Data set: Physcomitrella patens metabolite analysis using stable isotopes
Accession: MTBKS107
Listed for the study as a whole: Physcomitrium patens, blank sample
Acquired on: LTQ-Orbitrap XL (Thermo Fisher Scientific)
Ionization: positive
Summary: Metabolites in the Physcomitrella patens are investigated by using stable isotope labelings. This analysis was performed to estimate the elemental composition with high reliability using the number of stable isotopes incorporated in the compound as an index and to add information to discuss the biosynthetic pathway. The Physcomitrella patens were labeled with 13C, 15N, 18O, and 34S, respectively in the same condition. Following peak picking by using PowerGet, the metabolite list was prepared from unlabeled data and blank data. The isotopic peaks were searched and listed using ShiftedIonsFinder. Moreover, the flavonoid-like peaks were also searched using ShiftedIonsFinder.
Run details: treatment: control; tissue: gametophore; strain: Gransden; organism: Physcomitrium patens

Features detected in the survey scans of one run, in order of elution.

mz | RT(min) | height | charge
231.050 | 23.11 | 1.9e4 | -
553.285 | 23.11 | 1.9e4 | 1
940.705 | 23.11 | 1.6e4 | 3
1129.045 | 23.11 | 1.5e4 | -
124.318 | 23.11 | 1.5e4 | -
319.139 | 23.11 | 1.5e4 | -
1106.060 | 23.11 | 1.4e4 | 1
1112.660 | 23.11 | 1.4e4 | -
1193.697 | 23.11 | 1.3e4 | -
1392.825 | 23.14 | 1.2e5 | 2
123.941 | 23.14 | 1.0e5 | -
123.830 | 23.14 | 9.3e4 | -
123.963 | 23.14 | 6.8e4 | -
354.176 | 23.14 | 6.3e4 | 1
1125.445 | 23.14 | 5.6e4 | 1
1125.646 | 23.14 | 5.5e4 | 1
1392.575 | 23.14 | 5.4e4 | -
1125.846 | 23.14 | 4.5e4 | -
1126.046 | 23.14 | 3.9e4 | -
1125.245 | 23.14 | 3.3e4 | 1
123.985 | 23.14 | 3.3e4 | -
123.807 | 23.14 | 3.1e4 | -
1121.260 | 23.14 | 2.8e4 | 1
933.214 | 23.14 | 1.6e4 | -
1114.059 | 23.14 | 1.5e4 | -
1106.258 | 23.14 | 1.4e4 | -
1106.659 | 23.14 | 1.4e4 | -
473.202 | 23.14 | 1.4e4 | -
1454.488 | 23.18 | 8.1e4 | 2
1455.490 | 23.18 | 4.9e4 | -
1103.454 | 23.18 | 4.4e4 | 1
377.181 | 23.18 | 3.9e4 | -
1111.861 | 23.18 | 3.2e4 | -
1254.694 | 23.18 | 2.3e4 | -
249.060 | 23.18 | 2.3e4 | -
1254.550 | 23.18 | 1.7e4 | -
412.218 | 23.18 | 1.7e4 | -
1128.644 | 23.18 | 1.7e4 | -
937.705 | 23.18 | 1.4e4 | 3
1101.056 | 23.22 | 1.4e5 | -
